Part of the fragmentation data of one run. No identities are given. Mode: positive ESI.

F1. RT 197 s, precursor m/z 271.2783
[(136.0547, 100) (179.0252, 93) (119.9455, 82) (144.0589, 76) (143.0924, 73) (121.0680, 69) (167.1122, 60) (145.1051, 59) (147.1088, 54) (119.0845, 49) (200.9903, 45) (197.9852, 42) (109.0942, 35) (128.9997, 34) (197.9048, 23)]

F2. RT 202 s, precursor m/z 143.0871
[(129.0791, 100) (128.1715, 29)]

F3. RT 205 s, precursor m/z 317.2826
[(151.0793, 100) (179.1272, 95) (216.0751, 85) (187.0676, 84) (109.0412, 82) (242.0667, 73) (213.1257, 56) (165.0496, 52) (182.0032, 48) (223.0104, 41) (149.9028, 26)]

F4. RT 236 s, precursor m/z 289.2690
[(160.1098, 100) (131.1001, 92) (130.0695, 77) (140.0695, 71) (127.1167, 66) (164.1532, 66) (145.0516, 62) (116.9594, 60) (215.1238, 60) (172.0913, 55) (201.1434, 51) (117.0624, 40) (135.0860, 32) (201.1884, 31)]

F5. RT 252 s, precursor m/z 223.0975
[(131.0856, 100) (137.0269, 94) (125.0628, 88) (187.0676, 59) (163.0728, 54) (148.9789, 22)]

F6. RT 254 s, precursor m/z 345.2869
[(161.0676, 100) (119.0845, 80) (286.0565, 70) (179.0591, 68) (143.0848, 54) (171.9997, 45) (121.0121, 27)]

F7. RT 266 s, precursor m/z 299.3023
[(145.0975, 100) (187.0763, 84) (228.2287, 68) (123.0185, 65) (173.0007, 59) (155.1422, 56) (137.0939, 53) (98.0895, 44) (98.0957, 42) (163.0890, 40) (223.0863, 37) (283.7838, 33) (98.0832, 20) (98.1020, 20)]

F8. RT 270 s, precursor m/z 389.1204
[(145.9786, 100) (324.1220, 76) (217.1032, 73) (257.0955, 69) (121.0400, 68) (161.0837, 61) (360.1397, 60) (121.0889, 40) (345.1013, 35) (129.1079, 32) (268.2635, 30) (273.9628, 27) (251.7265, 23)]

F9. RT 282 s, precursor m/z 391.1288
[(233.0901, 100) (126.0306, 92) (246.1251, 83) (359.0919, 81) (323.0823, 77) (357.1448, 72) (211.1461, 49) (235.0335, 49) (258.1047, 47) (293.1357, 45) (389.2840, 40) (133.1076, 32) (165.0414, 31) (165.0985, 27) (211.1738, 23)]

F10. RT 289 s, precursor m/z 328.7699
[(228.0272, 100) (133.1076, 69) (228.0081, 67) (213.1442, 60) (247.1425, 54) (145.0668, 53) (190.1028, 46) (228.0848, 43) (129.0647, 41) (155.0552, 39) (186.0786, 39) (187.0068, 39) (171.0265, 38) (223.0389, 38) (254.1204, 36) (133.1369, 36) (159.1789, 36) (223.0768, 35) (175.0786, 34) (159.1148, 33) (290.0773, 33) (327.1248, 32)]

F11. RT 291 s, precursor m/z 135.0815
[(118.2681, 100) (124.9491, 100)]

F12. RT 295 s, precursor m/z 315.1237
[(121.0400, 100) (150.0973, 85) (211.0815, 77) (295.1509, 75) (217.0190, 67) (128.0565, 57) (189.0970, 53) (227.2032, 53) (285.9276, 51) (232.0247, 48) (189.1233, 42) (312.3170, 28) (130.0840, 27) (262.0789, 23) (141.0861, 20)]

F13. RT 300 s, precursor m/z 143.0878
[(117.8678, 100)]

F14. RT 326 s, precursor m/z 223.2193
[(145.0668, 100) (156.0930, 100) (149.0564, 69) (105.0722, 62) (212.0700, 53) (124.9775, 13) (115.0509, 12)]

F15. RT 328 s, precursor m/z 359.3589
[(201.0714, 100) (145.1051, 89) (109.0478, 82) (245.1198, 64) (217.1126, 56) (229.8146, 55) (243.0955, 53) (169.2041, 48) (166.0547, 27)]

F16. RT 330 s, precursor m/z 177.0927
[(108.0552, 100) (108.0618, 94) (108.0486, 46) (108.0684, 40) (108.0750, 19) (124.9775, 15)]

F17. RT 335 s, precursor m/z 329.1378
[(177.1267, 100) (134.0986, 89) (292.1579, 86) (200.1089, 84) (143.0848, 81) (162.0686, 70) (145.1051, 69) (132.0910, 59)]

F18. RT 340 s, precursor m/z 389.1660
[(185.0750, 100) (331.1229, 99) (259.0545, 94) (205.0808, 93) (345.9868, 91) (213.8867, 86) (154.0288, 80) (285.0369, 78) (107.0935, 75) (361.1649, 72) (279.1381, 65) (221.0798, 58) (253.0887, 58) (274.0469, 58) (123.0326, 51) (300.1474, 51)]

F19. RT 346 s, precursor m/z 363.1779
[(101.0490, 100) (238.2086, 90) (126.9807, 86) (157.9952, 86) (189.0534, 85) (101.0426, 83) (283.1315, 74) (107.0737, 70) (173.0508, 64) (272.1367, 62) (245.1098, 59) (101.0554, 58) (244.1363, 48) (213.0423, 47) (159.0748, 46) (112.0326, 31) (101.0362, 30) (101.0618, 27)]

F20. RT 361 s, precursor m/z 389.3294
[(252.0289, 100) (271.1318, 95) (247.9819, 92) (133.0343, 85) (283.2063, 82) (107.0803, 72) (145.0592, 72) (149.0177, 72) (194.1080, 62) (215.1331, 62) (299.0920, 54) (234.0414, 53)]

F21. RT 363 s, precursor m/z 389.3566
[(235.9594, 100) (164.0800, 90) (157.0625, 83) (157.0864, 81) (154.9999, 73) (110.0716, 71) (216.1497, 69) (306.1519, 66) (282.0638, 64) (304.0663, 56) (163.0809, 51) (212.1162, 50) (296.9649, 50) (223.1148, 47) (190.0853, 43) (202.1174, 43)]

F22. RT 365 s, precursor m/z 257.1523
[(107.0935, 100) (133.0197, 66) (154.0603, 43) (143.0620, 34) (130.9911, 18)]

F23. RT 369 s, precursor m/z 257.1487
[(116.0476, 100) (130.0840, 85) (163.1214, 72) (132.0983, 69) (129.0935, 62) (96.9292, 53) (167.0875, 53) (185.1009, 53) (96.9355, 51) (97.9637, 48) (201.1704, 48) (97.9574, 40) (195.0649, 40) (244.1959, 33) (146.1014, 31) (97.9700, 29) (96.9417, 28) (118.9044, 26) (201.0984, 26) (96.9230, 24)]

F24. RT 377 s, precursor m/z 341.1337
[(123.1242, 100) (144.0893, 70) (213.0979, 70) (299.0700, 64) (252.9473, 61) (193.0829, 57) (155.9264, 30) (201.0894, 29) (248.2420, 23) (239.0426, 18)]

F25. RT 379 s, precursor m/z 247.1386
[(128.0565, 100) (186.1046, 96) (95.0438, 93) (95.0500, 91) (105.0656, 84) (137.1013, 81) (175.0786, 78) (129.0719, 74) (119.0637, 68) (143.0696, 68) (124.0916, 66) (145.0668, 58) (133.1076, 57) (95.0067, 51) (95.0005, 47) (112.0460, 47) (95.0562, 46) (95.0376, 44) (135.0860, 41)]

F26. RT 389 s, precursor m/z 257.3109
[(114.9827, 100) (133.0856, 88) (168.9646, 78) (186.1046, 78) (147.0318, 71) (185.1009, 67) (116.9731, 57) (142.0685, 48) (194.7900, 35) (142.9101, 33)]

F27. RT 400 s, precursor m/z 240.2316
[(109.0743, 100) (97.9700, 89) (97.9763, 82) (106.0706, 80) (122.1044, 76) (133.0490, 76) (118.0264, 73) (205.0899, 68) (121.0959, 67) (130.0768, 61) (126.9449, 57) (120.0359, 54) (207.9375, 51) (145.9632, 50) (97.9637, 49) (177.0929, 49) (97.9826, 48) (149.0564, 43) (112.0527, 40) (126.9807, 40) (95.0624, 38)]

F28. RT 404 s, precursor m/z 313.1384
[(102.1244, 100) (161.1159, 71) (174.9778, 65) (133.0636, 59) (174.1303, 45) (103.9359, 40) (173.8622, 28) (149.0874, 16)]

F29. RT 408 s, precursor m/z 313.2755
[(159.0828, 100) (200.0819, 100) (176.0548, 92) (116.0750, 87) (147.0395, 78) (161.0676, 73) (167.0219, 33) (159.1388, 32)]

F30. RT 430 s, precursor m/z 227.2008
[(182.0632, 100) (118.0333, 87) (172.0830, 80) (128.9637, 71) (200.0280, 67) (145.0515, 65) (176.0127, 37) (126.8948, 31)]

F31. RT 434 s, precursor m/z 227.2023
[(198.0210, 100) (129.0935, 95) (142.9404, 77) (98.9594, 69) (98.9658, 61) (128.9637, 51) (187.0676, 44) (98.9531, 35) (155.9740, 34) (98.9721, 25)]

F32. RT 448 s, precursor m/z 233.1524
[(172.0913, 100) (131.0710, 85) (105.0787, 82) (145.0592, 80) (118.0471, 79) (117.0762, 77) (95.0934, 74) (95.0996, 71) (119.0914, 67) (124.0845, 67) (167.1039, 63) (118.0264, 61) (128.0708, 58) (102.8832, 55) (123.0256, 52) (115.0577, 47) (145.0974, 44) (230.1324, 42) (187.1023, 39) (162.8863, 36) (95.1058, 35)]

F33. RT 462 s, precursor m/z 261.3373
[(195.0826, 100) (201.1074, 96) (135.9733, 73) (184.1085, 72) (130.0768, 69) (134.0545, 69) (128.0708, 67) (96.0744, 66) (97.9700, 64) (96.0807, 61) (107.0540, 61) (160.8178, 61) (97.9637, 59) (144.9751, 58) (198.0210, 52) (156.9909, 50) (95.9749, 48) (244.1165, 48) (135.9436, 46) (95.9687, 38) (97.9763, 36)]

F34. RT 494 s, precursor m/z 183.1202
[(115.0509, 100) (128.0493, 61) (153.9264, 41) (119.9872, 38)]

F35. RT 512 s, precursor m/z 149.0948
[(117.8264, 100)]

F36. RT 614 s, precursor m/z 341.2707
[(227.0309, 100) (96.0931, 98) (189.0446, 85) (96.0993, 77) (160.0374, 64) (96.0869, 61) (132.9757, 61) (106.0837, 50) (96.1056, 34) (191.9813, 25)]

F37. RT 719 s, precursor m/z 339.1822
[(95.0810, 100) (95.0872, 81) (158.9866, 70) (200.9993, 58) (194.9584, 57) (95.0748, 56) (310.8707, 56) (176.9407, 55) (192.9682, 49) (95.0934, 38) (291.8973, 30) (296.3523, 26) (95.0995, 19)]

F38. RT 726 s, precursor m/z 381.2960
[(165.0087, 100) (153.0529, 73) (176.1306, 28) (207.8184, 18) (360.3325, 13)]

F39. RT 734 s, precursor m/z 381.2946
[(233.1289, 100) (216.0003, 81) (379.1628, 79) (293.2009, 19) (268.3363, 14) (290.1313, 14)]

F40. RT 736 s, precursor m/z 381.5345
[(322.2152, 100) (210.0861, 94) (207.0318, 83) (342.2754, 77) (356.2091, 61)]

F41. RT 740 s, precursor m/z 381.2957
[(315.1405, 100) (219.0164, 88) (102.1244, 77) (145.1051, 76) (158.9866, 64) (102.0987, 60) (95.0810, 53) (95.0748, 45) (95.0872, 29) (95.0686, 19) (95.0934, 13)]

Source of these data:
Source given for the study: Fungi
MS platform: micrOTOF
Preparation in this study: Crude extracts of fungal pure cultures analysed by UPLC-HR-ESI-MS/MS on a micrOTOF instrument.
Sample: material: crude extract of pure culture; method: UPLC-HR-ESI-MS/MS micrOTOF; setting: root endosphere of plants, Europe
Project: Metabolomics-based chemotaxonomy of root endophytic fungi - UPLC-HR-ESI-MS/MS dataset
